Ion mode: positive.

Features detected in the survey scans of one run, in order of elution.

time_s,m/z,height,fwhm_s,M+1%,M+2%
1031,545.451,2.9e1,5,-,-
1031,531.429,2.3e1,5,-,-
1031,186.146,2.0e1,7,-,-
1031,365.873,1.4e1,3,-,-
1031,527.397,1.4e1,9,-,-
1031,636.598,8.2e1,2,-,-
1031,630.542,6.8e1,8,-,-
1031,538.491,6.5e1,5,-,-
1031,536.478,6.1e1,2,-,-
1031,678.639,5.9e1,7,-,-
1031,522.466,5.0e1,12,-,-
1031,617.537,4.7e1,4,-,-
1031,619.562,4.5e1,5,-,-
1031,443.304,4.4e1,3,-,-
1031,129.989,3.7e1,9,-,-
1031,625.589,3.7e1,4,-,-
1031,730.649,3.5e1,11,-,-
1031,527.495,2.8e1,3,-,-
1031,498.869,2.0e1,3,-,-
1031,102.093,1.6e1,5,-,-
1032,567.523,6.0e1,7,-,-
1032,637.596,5.9e1,9,-,-
1032,540.516,5.4e1,6,-,-
1032,699.170,3.4e1,6,-,-
1032,707.679,2.4e1,4,-,-
1032,611.463,2.0e1,4,-,-
1033,273.161,5.5e1,7,-,-
1033,158.964,5.3e1,13,-,-
1033,539.503,3.3e1,7,-,-
1033,734.699,2.9e1,6,-,-
1033,530.430,2.1e1,4,-,-
1033,546.469,4.6e1,6,-,-
1033,549.468,4.5e1,9,-,-
1033,639.605,3.7e1,4,-,-
1033,601.492,3.6e1,6,-,-
1033,508.464,3.3e1,5,-,-
1033,559.464,3.3e1,4,-,-
1033,537.880,2.4e1,3,-,-
1033,717.656,2.2e1,4,-,-
1033,514.504,1.9e1,3,-,-
1033,713.626,1.8e1,4,-,-
1034,611.589,4.7e1,5,-,-
1034,102.135,3.5e1,5,-,-
1034,710.606,2.4e1,5,-,-
1034,509.449,1.8e1,4,-,-
1034,466.401,1.8e1,3,-,-
1034,552.510,8.2e1,20,-,-
1034,616.532,7.2e1,7,-,-
1034,635.573,5.8e1,8,-,-
1034,633.554,4.5e1,7,-,-
1034,694.630,3.9e1,3,-,-
1034,487.329,3.3e1,9,-,-
1034,575.370,2.6e1,8,-,-
1034,507.440,2.1e1,6,-,-
1034,492.419,2.0e1,8,-,-
1034,557.425,1.7e1,4,-,-
1035,662.608,8.0e1,22,-,-
1035,538.500,6.9e1,13,-,-
1035,688.627,5.9e1,3,-,-
1035,609.568,5.6e1,9,-,-
1035,574.491,5.6e1,13,-,-
1035,537.478,4.2e1,7,-,-
1035,362.912,3.8e1,8,-,-
1035,570.555,3.7e1,7,-,-
1035,625.603,2.9e1,4,-,-
1035,555.533,2.3e1,4,-,-
1035,660.592,7.5e1,3,-,-
1035,534.463,5.0e1,19,-,-
1035,537.486,3.1e1,6,-,-
1035,182.187,2.8e1,5,-,-
1035,587.482,2.8e1,4,-,-
1035,702.824,1.6e1,4,-,-
1035,485.331,1.6e1,3,-,-
1036,674.603,7.3e1,14,-,-
1036,498.465,3.0e1,4,-,-
1036,698.609,3.0e1,12,-,-
1036,484.451,2.9e1,4,-,-
1036,657.573,2.3e1,5,-,-
1036,597.473,2.1e1,4,-,-
1036,619.423,2.0e1,6,-,-
1036,554.520,6.7e1,17,-,-
1036,633.575,5.2e1,7,-,-
1036,654.565,4.4e1,2,-,-
1036,563.487,4.1e1,4,-,-
1036,496.451,3.5e1,22,-,-
1036,541.501,3.0e1,6,-,-
1036,545.440,2.1e1,6,-,-
1036,197.971,1.5e1,4,-,-
1037,562.495,6.0e1,6,-,-
1037,591.522,5.6e1,5,-,-
1037,577.507,5.2e1,4,-,-
1037,617.534,4.3e1,3,-,-
1037,471.300,1.5e1,5,-,-
1037,607.554,6.3e1,14,-,-
1037,688.608,5.9e1,4,-,-
1037,647.574,4.6e1,5,-,-
1037,551.496,3.7e1,3,-,-
1038,610.580,7.7e1,12,-,-
1038,540.515,6.0e1,7,-,-
1038,443.307,5.2e1,3,-,-
1038,546.460,4.6e1,15,-,-
1038,686.611,4.2e1,3,-,-
1038,645.557,3.8e1,9,-,-
1038,665.621,3.7e1,8,-,-
1038,401.923,3.1e1,7,-,-
1038,671.571,2.6e1,4,-,-
1038,695.649,2.5e1,3,-,-
1038,538.496,7.1e1,6,-,-
1038,663.614,4.4e1,5,-,-
1038,661.584,3.9e1,5,-,-
1038,532.448,3.4e1,7,-,-
1038,629.533,3.4e1,12,-,-
1039,678.626,6.3e1,12,-,-
1039,656.566,4.6e1,6,-,-
1039,689.618,3.2e1,6,-,-
1039,215.123,3.1e1,6,-,-
1039,630.549,7.0e1,15,-,-
1039,616.520,6.7e1,3,-,-
1039,520.440,3.5e1,6,-,-
1039,487.333,3.5e1,9,-,-
1040,650.603,8.1e1,7,-,-
1040,676.614,6.8e1,14,-,-
1040,510.460,4.6e1,6,-,-
1040,773.750,2.3e1,4,-,-
1040,588.506,6.0e1,16,-,-
1040,560.482,4.9e1,9,-,-
1040,572.468,3.7e1,9,-,-
1040,575.486,3.7e1,4,-,-
1040,506.440,3.0e1,5,-,-
1040,217.108,2.1e1,5,-,-
1040,197.977,1.9e1,6,-,-
1040,953.596,1.6e1,4,-,-
1041,664.623,7.3e1,11,-,-
1041,690.629,6.1e1,12,-,-
1041,158.964,5.8e1,3,-,-
1041,565.509,5.5e1,15,-,-
1041,605.525,5.4e1,4,-,-
1041,573.477,3.7e1,13,-,-
1041,823.482,3.6e1,3,-,-
1041,572.478,3.3e1,6,-,-
1041,442.269,2.9e1,4,-,-
1041,537.872,2.0e1,6,-,-
1041,638.608,6.7e1,4,-,-
1041,688.619,5.8e1,7,-,-
1041,619.553,5.4e1,8,-,-
1041,631.539,4.9e1,9,-,-
1041,510.474,4.8e1,5,-,-
1041,589.504,4.6e1,19,-,-
1041,546.451,4.1e1,5,-,-
1041,643.544,4.0e1,8,-,-
1041,853.385,2.6e1,5,-,-
1041,559.469,2.5e1,5,-,-
1041,611.471,2.2e1,3,-,-
1041,699.600,1.7e1,3,-,-
1041,493.422,1.6e1,5,-,-
1041,554.369,1.5e1,4,-,-
1042,595.544,5.5e1,3,-,-
1042,621.569,4.8e1,7,-,-
1042,574.485,4.7e1,3,-,-
1042,455.283,3.2e1,6,-,-
1042,758.680,2.1e1,5,-,-
1042,587.483,4.8e1,7,-,-
1042,512.481,4.3e1,14,-,-
1042,720.660,3.9e1,13,-,-
1042,691.632,2.7e1,4,-,-
1042,470.428,1.8e1,4,-,-
1043,662.604,7.5e1,4,-,-
1043,568.538,7.1e1,21,-,-
1043,562.497,6.5e1,9,-,-
1043,524.482,6.4e1,9,-,-
1043,129.988,4.5e1,6,-,-
1043,229.137,3.8e1,9,-,-
1043,679.628,3.7e1,3,-,-
1043,816.558,2.1e1,6,-,-
1043,352.339,5.3e1,4,-,-
1043,635.573,5.2e1,4,-,-
1043,539.500,3.8e1,12,-,-
1043,433.308,2.0e1,4,-,-
1043,339.321,1.7e1,7,-,-
1043,530.812,1.6e1,4,-,-
1044,674.609,7.3e1,15,-,-
1044,536.483,6.4e1,32,-,-
1044,704.641,5.1e1,10,-,-
1044,599.485,3.3e1,6,-,-
1044,523.470,3.1e1,11,-,-
1044,593.534,7.0e1,12,-,-
1044,672.594,4.6e1,5,-,-
1044,611.585,4.4e1,4,-,-
1044,702.612,4.4e1,4,-,-
1044,535.474,2.7e1,4,-,-
1044,571.446,2.5e1,5,-,-
1045,644.550,7.0e1,7,-,-
1045,538.499,6.5e1,12,-,-
1045,273.157,5.2e1,26,-,-
1045,609.561,5.1e1,7,-,-
1045,553.512,4.6e1,16,-,-
1045,675.602,4.1e1,4,-,-
1045,512.473,3.0e1,4,-,-
1045,537.492,2.9e1,4,-,-
1045,514.499,2.0e1,4,-,-
1045,760.699,1.6e1,5,-,-
1046,766.447,7.9e1,4,-,-
1046,624.584,7.8e1,4,-,-
1046,616.532,7.5e1,14,-,-
1046,725.358,5.6e1,4,-,-
1046,1001.397,5.3e1,4,-,-
1046,1222.627,4.1e1,3,-,-
1046,839.394,4.0e1,4,-,-
1046,663.608,3.7e1,7,-,-
1046,521.443,2.5e1,9,-,-
1046,186.148,2.2e1,10,-,-
1046,1221.647,5.8e1,3,63,-
1046,805.403,5.4e1,3,-,-
1046,862.534,4.8e1,4,-,-
1046,714.618,2.9e1,4,-,-
1046,532.441,2.6e1,4,-,-
1046,492.428,2.0e1,4,-,-
1047,712.613,3.2e1,6,-,-
1047,742.651,2.3e1,4,-,-
1047,632.559,8.0e1,3,-,-
1047,645.575,2.7e1,5,-,-
1047,455.278,2.6e1,3,-,-
1047,509.453,2.2e1,7,-,-
1048,597.571,3.7e1,5,-,-
1048,572.487,3.0e1,4,-,-
1048,518.435,2.2e1,10,-,-
1048,961.524,2.4e1,5,-,-
1048,102.091,2.2e1,7,-,-
1048,217.100,1.5e1,5,-,-
1049,662.598,7.9e1,19,-,-
1049,582.547,7.2e1,4,-,-
1049,645.559,4.6e1,11,-,-
1049,537.479,3.9e1,5,-,-
1049,641.513,3.7e1,6,-,-
1049,542.517,3.7e1,4,-,-
1049,698.604,3.3e1,20,-,-
1049,498.867,2.8e1,7,-,-
1049,728.642,2.7e1,6,-,-
1049,541.519,2.6e1,7,-,-
1049,746.678,2.5e1,7,-,-
1049,480.422,2.4e1,9,-,-
1049,498.466,2.2e1,3,-,-
1049,103.961,2.0e1,5,-,-
1049,609.563,6.5e1,5,-,-
1049,623.585,5.6e1,6,-,-
1049,510.467,4.0e1,9,-,-
1049,647.588,3.7e1,6,-,-
1050,576.504,7.4e1,5,-,-
1050,622.385,7.4e1,6,-,-
1050,702.624,5.1e1,6,-,-
1050,575.494,4.4e1,9,-,-
1050,215.121,3.3e1,20,-,-
1050,597.583,3.1e1,11,-,-
1050,496.456,2.9e1,12,-,-
1050,732.688,2.8e1,6,-,-
1050,660.594,7.8e1,17,-,-
1050,690.625,6.4e1,6,-,-
1050,581.535,5.7e1,6,-,-
1050,512.484,4.2e1,5,-,-
1050,615.518,3.6e1,5,-,-
1050,572.472,3.6e1,2,-,-
1050,551.493,3.2e1,4,-,-
1050,731.678,2.7e1,9,-,-
1050,466.406,1.6e1,5,-,-
1051,678.631,6.9e1,5,-,-
1051,588.506,5.7e1,12,-,-
1051,652.614,5.5e1,5,-,-
1051,621.573,5.4e1,5,-,-
1051,413.251,4.6e1,15,-,-
1051,603.518,4.4e1,3,-,-
1051,129.993,4.0e1,10,-,-
1051,600.488,3.8e1,4,-,-
1051,482.438,3.0e1,5,-,-
1051,760.706,1.7e1,6,-,-
1051,596.563,8.0e1,11,-,-
1051,624.594,7.2e1,5,-,-
1051,661.588,4.2e1,9,-,-
1051,601.498,3.7e1,7,-,-
1051,511.470,2.4e1,9,-,-
1052,548.481,6.1e1,11,-,-
1052,688.612,5.2e1,8,-,-
1052,534.467,4.9e1,10,-,-
1052,635.574,4.8e1,5,-,-
1052,577.514,4.6e1,6,-,-
1052,617.525,4.2e1,4,-,-
1052,686.588,4.0e1,10,-,-
1052,563.491,4.0e1,4,-,-
1052,611.579,4.0e1,6,-,-
1052,716.646,3.4e1,7,-,-
1052,664.621,7.6e1,9,-,-
1052,632.565,7.5e1,19,-,-
1052,602.517,6.7e1,19,-,-
1052,526.500,5.9e1,6,-,-
1052,524.484,5.2e1,16,-,-
1052,643.545,3.8e1,3,-,-
1052,675.597,3.4e1,4,-,-
1052,492.420,3.2e1,5,-,-
1052,696.619,3.2e1,6,-,-
1052,537.870,2.1e1,3,-,-
1053,550.489,6.7e1,8,-,-
1053,556.540,3.6e1,3,-,-
1053,730.661,3.5e1,4,-,-
1053,498.471,2.2e1,7,-,-
1053,650.604,8.1e1,10,-,-
1053,638.599,6.9e1,10,-,-
1053,652.625,5.9e1,6,53,-
1053,588.498,5.6e1,6,-,-
1053,628.544,4.4e1,4,-,-
1053,663.601,4.3e1,5,-,-
1053,716.636,3.6e1,4,-,-
1053,546.455,3.0e1,3,-,-
1053,537.487,2.7e1,8,-,-
1053,641.543,2.7e1,4,-,-
1053,331.195,1.5e1,3,-,-
1054,540.513,6.9e1,27,-,-
1054,658.573,6.5e1,29,-,-
1054,637.594,4.6e1,15,-,-
1054,642.542,4.2e1,10,-,-
1054,487.342,2.0e1,5,-,-
1054,607.550,5.3e1,5,-,-
1054,182.188,3.7e1,7,-,-
1054,612.514,3.6e1,9,-,-
1054,585.473,2.3e1,6,-,-
1054,466.413,1.4e1,3,-,-
1055,664.616,7.4e1,4,-,-
1055,593.544,6.2e1,7,-,-
1055,611.590,3.7e1,6,-,-
1055,670.566,3.6e1,5,-,-
1055,530.431,2.8e1,5,-,-
1055,486.234,2.4e1,5,-,-
1055,197.973,2.0e1,6,-,-
1055,124.090,1.5e1,7,-,-
1055,721.694,1.5e1,5,-,-
1055,567.528,3.5e1,4,-,-
1055,712.618,3.3e1,5,-,-
1056,599.502,3.6e1,5,-,-
1056,724.616,2.0e1,8,-,-
1056,480.426,1.8e1,4,-,-
1056,129.990,5.1e1,8,-,-
1056,105.960,4.6e1,5,-,-
1056,102.133,4.0e1,10,-,-
1056,471.073,4.0e1,3,-,-
1056,413.247,3.8e1,5,-,-
1056,338.325,3.7e1,6,-,-
1056,732.680,2.6e1,4,-,-
1056,442.277,2.0e1,7,-,-
1056,773.742,1.9e1,6,-,-
1057,624.590,6.1e1,9,-,-
1057,564.513,5.7e1,3,-,-
1057,623.588,3.5e1,5,-,-
1057,586.489,3.3e1,6,-,-
1057,959.480,2.9e1,5,-,-
1057,547.455,2.8e1,3,-,-
1057,722.368,1.9e1,4,-,-
1058,870.714,4.8e1,4,-,-
1058,574.481,4.7e1,5,-,-
1058,530.802,3.2e1,12,-,-
1058,229.136,2.8e1,11,-,-
1058,1006.667,4.3e1,5,-,-
1058,714.628,3.3e1,10,-,-
1058,1074.636,3.0e1,3,-,-
1059,614.529,4.6e1,5,-,-
1059,603.514,4.1e1,8,-,-
1059,492.422,1.9e1,4,-,-
1059,1353.663,1.8e1,3,-,-
1059,469.900,8.2e1,13,-,-
1059,690.633,5.9e1,5,-,-
1059,568.537,5.7e1,4,-,-
1059,537.880,5.3e1,10,-,-
1059,741.828,5.3e1,11,-,-
1059,822.478,4.5e1,4,-,-
1059,841.740,3.0e1,5,-,-
1059,656.556,2.9e1,3,-,-
1059,1143.636,1.7e1,7,-,-
1060,809.793,5.6e1,9,-,-
1060,1022.546,5.5e1,5,-,-
1060,582.562,5.2e1,4,-,-
1060,688.599,5.0e1,4,-,-
1060,1149.707,3.2e1,5,-,-
1060,613.502,3.2e1,5,-,-
1060,744.666,2.6e1,13,-,-
1060,610.585,6.4e1,7,-,-
1060,605.530,4.6e1,3,-,-
1060,1221.637,3.8e1,5,-,-
1060,641.538,3.7e1,4,-,-
1060,610.420,2.6e1,7,-,-
1060,871.693,2.1e1,7,-,-
1060,525.484,1.8e1,4,-,-
1061,741.818,6.7e1,3,-,-
1061,734.733,5.6e1,7,-,-
1061,673.831,5.4e1,6,-,-
1061,550.497,5.2e1,3,-,-
1061,1246.657,4.2e1,5,-,-
1061,1217.685,4.0e1,4,-,-
1061,1518.569,2.2e1,4,-,-
1061,1058.673,1.8e1,3,-,-
1061,870.704,5.0e1,3,-,-
1061,1314.641,4.4e1,5,-,-
1061,603.498,4.3e1,4,-,-
1061,589.501,3.4e1,6,-,-
